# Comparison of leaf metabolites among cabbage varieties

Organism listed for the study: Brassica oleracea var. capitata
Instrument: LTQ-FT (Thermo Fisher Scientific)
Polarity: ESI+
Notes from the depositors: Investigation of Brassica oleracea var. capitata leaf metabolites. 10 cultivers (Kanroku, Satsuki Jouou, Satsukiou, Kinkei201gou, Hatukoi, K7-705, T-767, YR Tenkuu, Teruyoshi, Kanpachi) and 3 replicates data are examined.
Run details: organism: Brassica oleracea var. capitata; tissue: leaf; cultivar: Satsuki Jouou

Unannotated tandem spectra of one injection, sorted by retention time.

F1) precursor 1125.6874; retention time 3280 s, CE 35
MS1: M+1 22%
1066.760 | 100
1067.667 | 72
1106.621 | 25
1066.070 | 22
1107.718 | 21
995.652 | 7
996.709 | 5
1039.643 | 4
1038.646 | 3
1097.674 | 3

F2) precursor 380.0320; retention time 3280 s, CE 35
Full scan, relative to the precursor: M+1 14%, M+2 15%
311.931 | 100

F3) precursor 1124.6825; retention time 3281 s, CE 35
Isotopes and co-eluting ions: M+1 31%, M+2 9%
1066.591 | 100
1065.584 | 40
1106.637 | 24
1105.642 | 8
995.716 | 7
1096.720 | 4
1038.635 | 3
994.679 | 3

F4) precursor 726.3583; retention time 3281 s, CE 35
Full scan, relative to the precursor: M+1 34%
596.514 | 100
708.196 | 90
613.655 | 55
609.406 | 49
707.128 | 45
612.922 | 44
228.065 | 24
597.601 | 21
544.307 | 18
614.641 | 17
514.946 | 15
608.441 | 12
367.453 | 11
625.430 | 11
695.242 | 10
628.312 | 10
484.396 | 9
375.317 | 9
513.529 | 9
639.445 | 9
660.060 | 8
690.562 | 8

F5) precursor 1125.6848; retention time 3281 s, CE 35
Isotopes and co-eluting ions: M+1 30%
1067.631 | 100
1066.604 | 58
1107.633 | 28
1106.607 | 12
996.663 | 7
995.640 | 4
1039.617 | 4

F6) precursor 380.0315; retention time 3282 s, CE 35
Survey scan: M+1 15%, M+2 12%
311.953 | 100

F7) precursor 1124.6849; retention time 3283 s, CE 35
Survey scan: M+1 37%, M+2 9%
1066.600 | 100
1065.632 | 52
1106.689 | 25
1105.822 | 15
995.676 | 7
1096.710 | 4
994.524 | 4
1038.748 | 3

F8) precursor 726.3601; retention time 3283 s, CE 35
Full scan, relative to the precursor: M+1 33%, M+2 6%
596.412 | 100
613.662 | 90
609.316 | 88
708.537 | 82
627.421 | 77
612.367 | 65
614.351 | 63
583.398 | 59
709.493 | 56
459.451 | 46
487.302 | 45
628.369 | 43
479.370 | 39
591.314 | 38
707.733 | 35
697.755 | 28
325.215 | 25
327.078 | 25
597.531 | 24
622.244 | 23
335.254 | 23
571.320 | 22

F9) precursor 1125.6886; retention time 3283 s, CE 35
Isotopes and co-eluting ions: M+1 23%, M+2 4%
1066.705 | 100
1067.630 | 99
1106.656 | 27
1107.673 | 24
1066.039 | 21
995.633 | 8
996.612 | 7
1038.584 | 4
1097.742 | 4
1039.640 | 3
1096.714 | 3

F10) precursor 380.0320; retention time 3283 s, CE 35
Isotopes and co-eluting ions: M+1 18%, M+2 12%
311.935 | 100

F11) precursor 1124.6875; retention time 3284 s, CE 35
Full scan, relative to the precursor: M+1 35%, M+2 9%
1066.636 | 100
1065.662 | 46
1106.660 | 23
1105.728 | 10
995.634 | 6
994.705 | 5
1038.701 | 4
1096.737 | 3

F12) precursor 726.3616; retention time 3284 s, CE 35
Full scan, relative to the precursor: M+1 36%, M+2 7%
596.482 | 100
613.353 | 72
707.821 | 69
609.375 | 68
597.520 | 17
695.268 | 17
709.402 | 11
525.652 | 10
614.212 | 10
595.225 | 9
605.147 | 9
543.504 | 7
558.691 | 7
708.585 | 7
622.384 | 6
579.440 | 6
367.036 | 6
484.452 | 5
456.439 | 5
611.964 | 5
680.922 | 5
314.979 | 4

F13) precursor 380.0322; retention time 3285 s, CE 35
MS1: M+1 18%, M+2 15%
311.957 | 100

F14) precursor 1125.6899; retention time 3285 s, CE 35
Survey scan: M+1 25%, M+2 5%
1066.786 | 100
1067.652 | 88
1107.627 | 29
1106.607 | 19
1065.930 | 9
996.595 | 7
995.590 | 6
1039.650 | 4
1097.692 | 4

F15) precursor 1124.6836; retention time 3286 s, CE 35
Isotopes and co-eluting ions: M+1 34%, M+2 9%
1065.673 | 100
1066.622 | 82
1106.620 | 22
1105.615 | 21
995.621 | 7
994.596 | 7
1037.633 | 4
1038.635 | 4
1095.669 | 4

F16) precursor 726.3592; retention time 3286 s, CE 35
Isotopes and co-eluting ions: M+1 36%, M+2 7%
609.393 | 100
708.334 | 81
613.300 | 60
596.756 | 55
596.022 | 42
707.624 | 39
597.491 | 28
710.535 | 20
612.326 | 19
484.245 | 19
486.342 | 17
564.470 | 16
366.263 | 16
463.350 | 15
289.039 | 13
441.148 | 12
498.024 | 12
694.720 | 11
515.456 | 11
426.923 | 10
614.250 | 8
446.340 | 7

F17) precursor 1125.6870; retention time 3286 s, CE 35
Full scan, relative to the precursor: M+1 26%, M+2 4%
1067.611 | 100
1066.748 | 35
1107.685 | 26
996.670 | 8
1106.649 | 7
1065.955 | 5
1039.671 | 3
1097.679 | 3

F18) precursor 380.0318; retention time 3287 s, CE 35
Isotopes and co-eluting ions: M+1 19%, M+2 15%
311.966 | 100

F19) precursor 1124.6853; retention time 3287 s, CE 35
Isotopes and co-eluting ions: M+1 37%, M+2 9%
1066.644 | 100
1065.700 | 82
1106.660 | 25
1105.676 | 17
994.550 | 7
995.546 | 7
1038.613 | 4
1096.640 | 3

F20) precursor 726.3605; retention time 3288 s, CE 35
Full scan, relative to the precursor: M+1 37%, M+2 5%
613.379 | 100
708.401 | 47
707.420 | 29
614.149 | 29
709.302 | 27
596.925 | 24
597.554 | 18
609.488 | 14
485.468 | 13
515.159 | 13
627.262 | 12
258.166 | 11
463.553 | 11
484.793 | 11
419.241 | 11
689.484 | 10
639.061 | 10
638.205 | 9
514.163 | 9
615.824 | 9
227.086 | 9
362.149 | 9

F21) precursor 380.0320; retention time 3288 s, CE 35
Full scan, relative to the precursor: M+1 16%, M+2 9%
311.936 | 100

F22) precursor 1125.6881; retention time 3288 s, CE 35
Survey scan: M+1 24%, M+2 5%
1067.634 | 100
1066.564 | 88
1107.749 | 24
1106.694 | 16
995.832 | 6
996.708 | 5
1039.714 | 4
1097.757 | 4

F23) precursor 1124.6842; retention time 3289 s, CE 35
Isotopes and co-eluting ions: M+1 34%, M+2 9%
1066.683 | 100
1065.800 | 64
1106.639 | 28
1105.641 | 11
995.584 | 8
994.533 | 5
1038.619 | 4
1096.661 | 4

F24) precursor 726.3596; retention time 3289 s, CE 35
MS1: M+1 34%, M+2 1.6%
596.555 | 100
708.298 | 47
613.302 | 44
609.235 | 38
707.281 | 26
614.411 | 9
627.372 | 7
485.305 | 7
567.316 | 6
486.402 | 6
605.545 | 5
608.496 | 5
680.594 | 5
447.195 | 4
443.318 | 4
563.666 | 4
318.229 | 4
611.778 | 4
487.264 | 4
222.086 | 3
244.095 | 3
637.233 | 3

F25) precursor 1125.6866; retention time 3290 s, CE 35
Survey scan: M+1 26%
1067.628 | 100
1066.651 | 37
1107.651 | 28
1106.592 | 8
996.604 | 6
1039.616 | 4

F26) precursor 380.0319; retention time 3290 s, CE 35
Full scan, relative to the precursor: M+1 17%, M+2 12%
311.949 | 100

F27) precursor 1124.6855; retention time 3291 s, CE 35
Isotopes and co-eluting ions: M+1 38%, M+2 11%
1066.579 | 100
1065.633 | 57
1106.646 | 26
1105.657 | 12
995.613 | 7
994.718 | 5
1038.677 | 4
1096.684 | 4

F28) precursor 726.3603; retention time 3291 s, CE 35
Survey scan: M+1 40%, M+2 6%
613.362 | 100
596.402 | 77
708.405 | 62
609.167 | 54
707.458 | 34
597.518 | 16
391.322 | 16
485.525 | 11
607.486 | 9
628.341 | 8
342.398 | 7
469.246 | 7
631.812 | 6
614.348 | 6
591.407 | 6
350.129 | 6
592.536 | 5
475.042 | 5
486.287 | 5
371.173 | 5
341.032 | 5
263.087 | 4

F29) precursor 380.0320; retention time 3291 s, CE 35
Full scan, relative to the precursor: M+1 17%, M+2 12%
311.978 | 100

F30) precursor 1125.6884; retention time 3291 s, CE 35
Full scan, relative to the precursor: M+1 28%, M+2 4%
1067.620 | 100
1066.578 | 57
1107.627 | 30
1106.616 | 12
996.579 | 7
995.596 | 4
1097.632 | 4
1039.636 | 4
